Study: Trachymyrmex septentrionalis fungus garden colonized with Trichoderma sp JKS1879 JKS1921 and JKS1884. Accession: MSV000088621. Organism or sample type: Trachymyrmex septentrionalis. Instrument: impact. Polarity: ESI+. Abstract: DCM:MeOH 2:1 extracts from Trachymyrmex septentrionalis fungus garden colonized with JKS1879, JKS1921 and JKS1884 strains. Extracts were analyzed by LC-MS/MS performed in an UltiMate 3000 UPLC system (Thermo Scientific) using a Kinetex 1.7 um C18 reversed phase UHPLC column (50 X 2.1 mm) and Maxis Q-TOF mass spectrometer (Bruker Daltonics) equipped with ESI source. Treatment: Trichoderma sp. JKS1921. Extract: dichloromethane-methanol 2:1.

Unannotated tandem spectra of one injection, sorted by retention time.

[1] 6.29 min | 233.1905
strong (>30%): 107.054 135.084
medium (5-30%): 108.058 121.069 136.088 163.114
weak (<5%): 149.099

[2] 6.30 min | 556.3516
strong (>30%): 556.350
medium (5-30%): 133.089 177.114
weak (<5%): 144.079 155.103 166.093 175.096 188.105 199.126 210.118 221.139 232.129 251.198 254.143 283.176 331.171 375.200 391.120 525.284 553.342 553.854 554.346

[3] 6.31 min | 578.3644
strong (>30%): 578.363
medium (5-30%): 133.090 177.114 188.105 221.140 407.187 575.369
weak (<5%): 144.081 146.100 166.094 175.097 210.120 239.156 254.144 283.176 309.197 331.172 375.199 408.190 569.311 575.863 576.377

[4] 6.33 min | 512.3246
strong (>30%): 512.323
medium (5-30%): 133.090 177.114
weak (<5%): 102.074 124.084 144.081 146.098 155.101 166.093 188.104 210.119 221.140 232.132 283.172 375.195 428.231 463.248 481.260 509.315 509.817 510.319

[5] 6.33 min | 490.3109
strong (>30%): 490.310
medium (5-30%): 133.089 177.114 319.137
weak (<5%): 102.073 124.086 134.092 144.080 166.091 188.103 221.140 239.147 261.125 283.174 320.138 331.171 375.199 403.210 481.262 487.318 487.804 488.322

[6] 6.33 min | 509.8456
strong (>30%): 133.089 177.114
medium (5-30%): 102.075 134.093 144.079 146.097 166.092 175.099 178.117 188.104 199.125 210.121 221.141 239.152 283.176 287.145 331.171 375.200 417.238 425.223 481.267 507.331

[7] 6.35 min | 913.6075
strong (>30%): 913.608
weak (<5%): 133.090 177.114 909.660 910.657

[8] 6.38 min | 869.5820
strong (>30%): 869.581
weak (<5%): 133.090 177.113

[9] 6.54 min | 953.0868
strong (>30%): 440.250 738.414 768.499 769.502
medium (5-30%): 282.181 355.197 374.239 395.265 441.251 523.322 653.361 654.365 739.417 770.504 851.502 852.500
weak (<5%): 270.145 356.200 568.310 651.382 740.424 938.535

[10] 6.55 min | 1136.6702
strong (>30%): 355.198 440.249 653.362 738.418 739.418
medium (5-30%): 270.145 356.201 441.252 568.308 569.313 654.366 740.423 851.498 852.499 1033.604 1136.666
weak (<5%): 199.108 655.367 853.509 938.532 939.530 1034.607

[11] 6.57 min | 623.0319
strong (>30%): 477.989 540.006 558.016 623.032
medium (5-30%): 287.947 289.944 331.952 333.948 351.961 353.954 393.971 413.975 415.971 455.986 457.982 475.993 541.010
weak (<5%): 290.927 291.939 329.959 391.975 395.966

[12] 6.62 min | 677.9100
strong (>30%): 184.075 256.228 284.225
medium (5-30%): 169.125 173.130 177.125 201.128 209.114 257.229 270.145 312.151 317.209 335.212 347.214 349.191 363.256 443.272 482.282 519.330 595.366 596.371 675.403

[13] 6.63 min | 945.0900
strong (>30%): 440.249 768.498 769.499
medium (5-30%): 282.181 355.197 374.240 395.266 441.252 523.321 651.384 653.361 654.375 738.416 739.417 770.504 851.501 852.504 922.538 923.547
weak (<5%): 270.145 524.323 568.315

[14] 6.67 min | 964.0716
strong (>30%): 440.248 791.465 792.466
medium (5-30%): 270.148 355.198 441.251 653.363 654.364 738.417 739.415 769.483 770.489 793.467 851.503 852.503
weak (<5%): 282.180 356.202 568.306 655.363 740.422 771.491 938.531

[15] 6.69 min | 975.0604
strong (>30%): 791.466 975.064
medium (5-30%): 355.199 440.250 653.359 738.419 769.486 770.486 792.469 807.446 851.505 972.056 972.559 973.060
weak (<5%): 441.250 654.363 739.418 793.474 808.444 809.442 852.501 938.536

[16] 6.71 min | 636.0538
strong (>30%): 197.130 199.109 270.145 282.181 299.171 355.197
medium (5-30%): 128.075 169.136 214.118 229.156 242.150 271.148 283.183 327.199 356.200 357.208 384.224 395.264 440.249 441.251 523.324 566.330

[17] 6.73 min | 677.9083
strong (>30%): 256.227 284.222
medium (5-30%): 173.130 184.076 201.123 247.127 257.229 270.146 285.225 288.158 296.196 312.156 383.225 425.240 482.286 483.286 512.274 514.322 558.275 595.366 596.369
weak (<5%): 647.362

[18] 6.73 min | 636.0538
strong (>30%): 199.110 270.146 282.180 299.172 355.197 440.243
medium (5-30%): 171.116 184.075 197.131 214.121 229.155 242.152 327.203 356.200 375.218 384.223 395.258 414.236 441.258 497.317 633.392 634.375

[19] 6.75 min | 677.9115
strong (>30%): 184.073 201.125 256.227 284.222
medium (5-30%): 173.131 195.100 223.135 247.129 251.118 257.230 263.126 277.107 284.154 285.231 288.153 312.154 335.217 383.219 482.286 558.275 595.367 607.341

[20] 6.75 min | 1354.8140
strong (>30%): 1336.821 1354.827
medium (5-30%): 284.224 379.238 482.289 509.359 558.283 573.299 595.377 596.375 603.530 647.367 708.454 729.431 760.461 873.521 958.519 1071.609 1224.735 1241.743 1318.782 1337.852

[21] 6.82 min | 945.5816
strong (>30%): 355.200 440.249 653.362 738.418 769.485 770.489
medium (5-30%): 270.144 282.180 340.189 356.201 395.264 441.252 523.327 568.310 652.369 654.363 739.423 771.489 851.520 852.505 922.546 923.539

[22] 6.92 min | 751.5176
strong (>30%): 751.518
medium (5-30%): 184.075
weak (<5%): 97.105 123.123 133.088 134.092 149.136 153.093 255.068 261.020 268.070 279.121 284.332 315.156 337.217 342.272 377.234 381.225 438.196 453.295 606.527 749.458

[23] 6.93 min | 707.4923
strong (>30%): 707.491
medium (5-30%): 184.074
weak (<5%): 121.071 133.092 184.035 185.078 198.085 210.094 218.142 221.113 222.121 239.128 249.111 261.147 265.102 284.330 363.207 379.327 505.307 704.442 705.407 705.467

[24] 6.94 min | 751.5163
strong (>30%): 751.523
medium (5-30%): 184.076 229.144 284.330 749.462
weak (<5%): 120.062 121.110 140.069 206.094 219.127 234.129 240.121 269.140 269.189 294.168 299.258 422.279 492.247 501.359 606.521 693.508 749.396

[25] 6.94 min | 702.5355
strong (>30%): 184.075
medium (5-30%): 133.091 177.117 503.305
weak (<5%): 104.995 125.007 146.070 177.163 185.083 195.127 220.138 221.152 239.148 284.329 289.208 317.236 349.233 369.247 372.085 376.245 504.312 699.407

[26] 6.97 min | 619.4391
strong (>30%): 540.007 619.439
medium (5-30%): 331.954 393.969 413.974 415.972 455.988 475.995 477.989 558.017
weak (<5%): 269.937 287.948 289.944 290.927 333.953 349.964 351.959 353.956 395.967 457.983 478.983 541.008

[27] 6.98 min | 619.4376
strong (>30%): 477.988 540.005 558.018 619.438
medium (5-30%): 331.952 351.959 393.969 413.975 415.971 455.986 475.991 541.008
weak (<5%): 269.938 287.949 289.942 290.929 311.944 333.946 353.954 395.966 457.985 478.985

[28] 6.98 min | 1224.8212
strong (>30%): 368.250 453.305 567.349 666.416 751.472 752.475 808.491 921.577
medium (5-30%): 269.188 299.168 340.259 454.307 469.269 510.325 568.352 667.417 772.528 809.496 810.502 922.583 923.579 1020.685

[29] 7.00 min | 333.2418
strong (>30%): 107.090 121.106 147.121 149.135
medium (5-30%): 95.091 105.077 109.107 131.088 135.120 145.105 150.138 157.100 158.108 159.120 171.119 173.098 177.094 185.138 191.104 199.148 227.145 245.156

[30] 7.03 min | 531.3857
strong (>30%): 531.384
medium (5-30%): 251.050 307.110 363.172
weak (<5%): 106.091 149.134 187.138 231.104 248.216 252.050 271.141 273.215 275.113 301.144 319.131 370.333 371.289 382.190 419.224 475.296 497.326 529.342

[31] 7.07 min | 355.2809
strong (>30%): 184.075 206.194 296.330 338.376 355.284
medium (5-30%): 123.123 125.002 131.095 173.095 176.088 207.194 234.218 297.337 336.360 339.381
weak (<5%): 100.116 111.090 118.091 159.115 185.077 208.206 309.176

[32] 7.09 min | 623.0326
strong (>30%): 477.988 540.007 558.017 623.032
medium (5-30%): 289.943 331.955 351.959 353.956 393.970 413.977 415.972 455.988 457.985 475.993 478.990 541.009
weak (<5%): 287.949 290.926 352.946 373.966 391.974 395.969

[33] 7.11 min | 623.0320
strong (>30%): 477.989 540.005 558.016 623.032
medium (5-30%): 269.935 289.942 331.951 351.959 393.969 413.975 415.970 455.986 457.984 475.993 541.007
weak (<5%): 287.947 290.927 291.937 329.958 353.956 373.963 478.983

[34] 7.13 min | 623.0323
strong (>30%): 477.988 540.005 558.016 623.031
medium (5-30%): 289.944 331.954 351.960 353.954 393.970 413.976 415.972 455.987 457.984 475.993 541.009
weak (<5%): 269.938 287.951 290.929 291.942 349.961 373.965 478.990

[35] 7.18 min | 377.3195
strong (>30%): 157.104 159.119 377.319
medium (5-30%): 107.091 142.080 149.135 158.107 160.122 171.119 183.118 197.135 251.180
weak (<5%): 109.105 121.105 135.121 155.088 173.133 185.133 211.148 237.163 252.187 253.194

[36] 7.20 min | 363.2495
strong (>30%): 275.162 322.274
medium (5-30%): 135.081 163.114 177.134 180.145 226.182 234.159 250.179 276.167 276.232 318.240 363.246
weak (<5%): 95.094 107.087 152.144 164.124 204.151 227.180 231.208 235.133 294.245

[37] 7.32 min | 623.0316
strong (>30%): 477.987 540.007 558.018 623.033
medium (5-30%): 289.943 291.938 331.952 351.962 393.970 395.967 413.977 415.973 455.987 475.994 493.259 521.255 538.256 541.008 565.244 566.249
weak (<5%): 466.236 539.260

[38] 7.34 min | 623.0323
strong (>30%): 477.989 540.006 558.017 623.033
medium (5-30%): 289.944 329.959 331.955 351.961 393.970 395.966 413.976 415.973 455.989 457.984 475.994 538.255 541.007 565.247
weak (<5%): 269.939 290.929 291.939 333.951

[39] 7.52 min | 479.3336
strong (>30%): 239.126 391.244
medium (5-30%): 167.105 169.049 240.130 253.139 281.169 295.185 309.199 363.245 392.247 461.323 479.332
weak (<5%): 110.040 140.049 153.055 254.139 267.153 339.210 350.241 391.179 393.254

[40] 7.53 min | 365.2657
strong (>30%): 235.130
medium (5-30%): 119.087 121.090 123.048 125.003 184.070 207.061 207.099 236.136 324.293
weak (<5%): 103.096 149.131 151.987 234.217 326.342 341.212

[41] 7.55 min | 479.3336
strong (>30%): 239.127 351.211 391.248
medium (5-30%): 138.058 139.066 166.049 175.078 193.126 226.120 240.129 281.165 295.180 309.203 339.216 352.222 392.251 461.318 462.324
weak (<5%): 167.109 253.137 293.135 363.247

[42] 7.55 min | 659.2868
strong (>30%): 659.289
medium (5-30%): 184.074 207.095 208.205 502.491
weak (<5%): 149.097 161.134 195.096 215.141 235.093 249.115 317.207 333.202 367.214 391.171 392.176 501.323 520.512 521.516 522.518 583.242 657.445

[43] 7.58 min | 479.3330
strong (>30%): 351.214
medium (5-30%): 106.066 123.121 124.114 146.064 162.132 181.098 190.124 208.133 217.119 230.117 236.124 239.130 254.140 269.137 295.231 339.213 352.215 363.258 391.247 461.314 479.327

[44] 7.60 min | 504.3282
strong (>30%): 236.128 504.330
medium (5-30%): 163.115 181.121 190.125 193.123 206.196 208.134 218.121 237.133 247.092 252.121 254.139 255.145 284.331 305.170 332.177 388.239 392.196 444.302 445.319 465.301

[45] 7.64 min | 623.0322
strong (>30%): 477.989 540.006 623.033
medium (5-30%): 331.952 351.958 393.969 413.977 415.973 455.987 457.985 475.992 541.009 558.016
weak (<5%): 269.936 289.943 353.953 478.983

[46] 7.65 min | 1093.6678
strong (>30%): 1093.669
medium (5-30%): 333.202 405.225 433.213 477.240 515.334 599.353 613.349 615.343 627.347 631.344 666.648 727.426 769.458 787.462 931.574 933.556 934.555 947.556 1005.584 1006.590 1059.657

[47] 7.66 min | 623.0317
strong (>30%): 477.989 540.007 558.017 623.034
medium (5-30%): 289.943 331.955 351.959 353.954 393.970 413.977 415.973 455.988 457.985 475.993 541.012
weak (<5%): 287.946 333.951 478.990 559.021

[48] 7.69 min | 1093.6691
strong (>30%): 1093.666
medium (5-30%): 589.343 627.348 753.456 771.466 773.446 787.458 899.544 931.577 933.557 934.560 947.573 948.570 1005.574 1059.647 1091.649
weak (<5%): 496.357 601.334 739.443 769.458 845.472 935.566

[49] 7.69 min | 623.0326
strong (>30%): 477.989 540.005 558.016 623.031
medium (5-30%): 289.943 331.955 351.960 393.969 395.968 413.976 415.972 455.986 457.981 475.993 541.008
weak (<5%): 125.995 269.936 287.945 291.940 309.949 353.955 478.987

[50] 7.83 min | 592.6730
strong (>30%): 592.673
weak (<5%): 147.121 149.135 161.094 235.130 261.213 277.212 279.218 281.134 284.331 285.334 286.141 322.160 340.388 350.157 501.336 502.344 531.237 532.263 533.256 534.263 590.658

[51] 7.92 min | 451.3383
strong (>30%): 451.339
weak (<5%): 102.095 108.075 113.063 117.035 121.108 123.121 131.087 147.119 149.095 161.138 171.103 177.130 183.115 195.078 198.214 284.327 296.349 311.304 361.028 391.323 449.332

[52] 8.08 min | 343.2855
strong (>30%): 184.076 208.207 284.291 341.265 341.397
medium (5-30%): 97.072 105.077 125.004 180.179 185.077 206.192 209.215 285.295
weak (<5%): 115.060 183.175 185.135 215.099 242.283 247.089 292.299 325.200 340.398

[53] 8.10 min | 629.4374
strong (>30%): 247.130 317.208 335.218 501.316 541.349 542.355
medium (5-30%): 195.103 207.099 233.114 261.145 291.119 308.152 318.212 333.200 336.224 375.211 389.227 500.354 513.346 543.366 572.390 611.431

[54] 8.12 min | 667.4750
strong (>30%): 213.075 395.275 507.364 579.387 633.471 634.475 667.477
medium (5-30%): 323.253 396.278 437.324 451.341 463.265 495.369 508.369 521.381 533.381 534.387 561.376 580.388 617.477 618.476 665.502

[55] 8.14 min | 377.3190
strong (>30%): 157.104 159.120 377.317
medium (5-30%): 107.092 149.138 158.108 160.126 171.119 183.116 197.132 199.152 209.131 211.145 223.150 237.165 251.180 253.195
weak (<5%): 135.123 141.073 143.091 185.133 195.119

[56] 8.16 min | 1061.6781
strong (>30%): 973.586 974.592 1061.680
medium (5-30%): 333.203 571.355 589.340 603.354 629.367 641.375 643.374 739.465 741.458 755.464 813.477 814.481 827.496 843.557 867.565 883.553 901.568 902.572 975.593

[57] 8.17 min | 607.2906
strong (>30%): 547.270 607.292
medium (5-30%): 177.057 548.272
weak (<5%): 145.031 178.061 296.329 323.332 351.252 352.397 365.272 421.330 460.216 461.231 505.226 519.369 549.287 575.265 579.259 589.442 590.443 605.429

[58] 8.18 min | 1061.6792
strong (>30%): 973.591 1061.681
medium (5-30%): 333.201 557.345 573.342 587.352 589.341 603.349 615.348 629.362 699.445 715.450 733.448 737.454 741.456 749.448 755.467 813.478 883.562 901.571 902.571 974.596

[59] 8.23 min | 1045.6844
strong (>30%): 957.590 1045.683
medium (5-30%): 333.205 536.611 589.339 603.355 629.368 701.460 715.461 739.473 742.455 755.466 773.479 797.482 813.480 883.585 885.575 886.584 899.586 958.598 959.600 1043.664

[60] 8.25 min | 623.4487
strong (>30%): 463.339 477.989 540.006 558.016
medium (5-30%): 289.943 331.955 351.251 351.961 393.970 413.975 415.973 455.987 457.982 461.358 464.341 475.992 477.355 535.359 541.012 589.443 590.446 623.450

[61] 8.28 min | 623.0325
strong (>30%): 477.987 540.005 558.017 623.031
medium (5-30%): 331.955 351.960 393.969 413.976 415.972 455.987 457.982 463.338 475.994 541.009 620.705
weak (<5%): 289.943 291.938 333.949 352.944 353.954 477.353 589.442

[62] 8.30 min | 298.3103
strong (>30%): 298.309
weak (<5%): 95.090 102.095 123.090 130.126 140.143 174.086 183.172 200.201 205.099 211.052 214.099 228.233 250.147 296.142

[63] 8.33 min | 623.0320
strong (>30%): 477.987 540.005 558.016 623.033
medium (5-30%): 289.942 331.953 351.959 353.954 393.971 413.976 415.972 455.986 457.983 475.994 541.008 620.705
weak (<5%): 290.926 333.950 373.963 395.965 478.990 559.019
